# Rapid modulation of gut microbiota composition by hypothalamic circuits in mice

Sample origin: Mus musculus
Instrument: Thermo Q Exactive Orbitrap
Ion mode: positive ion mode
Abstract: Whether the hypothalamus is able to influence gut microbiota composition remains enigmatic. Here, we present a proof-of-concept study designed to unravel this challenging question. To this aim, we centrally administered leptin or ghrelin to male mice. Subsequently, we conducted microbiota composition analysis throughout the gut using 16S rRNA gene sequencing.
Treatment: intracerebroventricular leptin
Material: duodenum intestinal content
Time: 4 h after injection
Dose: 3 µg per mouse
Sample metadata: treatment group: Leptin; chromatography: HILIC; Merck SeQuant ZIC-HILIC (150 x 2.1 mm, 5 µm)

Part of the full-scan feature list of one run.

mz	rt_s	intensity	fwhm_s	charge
363.1872	731	2.8e5	13	-
166.0805	731	1.4e5	52	-
148.0426	731	1.3e5	29	-
75.0554	731	1.3e5	19	-
304.1499	731	1.0e5	19	-
126.0661	731	9.4e4	90	-
130.1087	731	9.3e4	238	-
434.2240	731	8.2e4	23	-
180.9898	731	6.4e4	77	-
153.1022	731	6.4e4	94	-
143.1179	731	6.3e4	94	-
126.0914	731	5.5e4	48	-
147.0917	731	4.9e4	32	-
124.1001	734	1.8e6	26	-
86.0964	734	8.2e5	65	-
221.1131	734	6.8e5	13	-
244.0942	734	4.3e5	13	-
118.0819	734	1.3e5	36	-
315.1659	734	1.2e5	10	-
376.1823	734	9.1e4	13	-
326.1339	734	6.4e4	16	-
132.0612	734	6.1e4	45	-
132.1423	734	5.5e4	52	-
105.1104	734	4.6e4	55	-
218.1135	737	7.8e5	13	-
387.2963	737	3.4e5	16	-
420.2086	737	1.8e5	13	-
390.1976	737	1.3e5	13	-
504.2818	737	1.3e5	26	-
276.1186	737	8.6e4	22	-
200.1030	737	7.7e4	23	-
204.0978	741	9.0e5	13	-
249.1079	741	4.2e5	13	-
407.2650	741	1.5e5	19	-
89.0708	741	1.4e5	65	-
138.9953	741	6.0e4	71	-
756.3511	741	6.0e4	13	-
300.2894	741	5.6e4	97	-
532.3238	741	5.5e4	19	-
209.9458	741	4.9e4	19	-
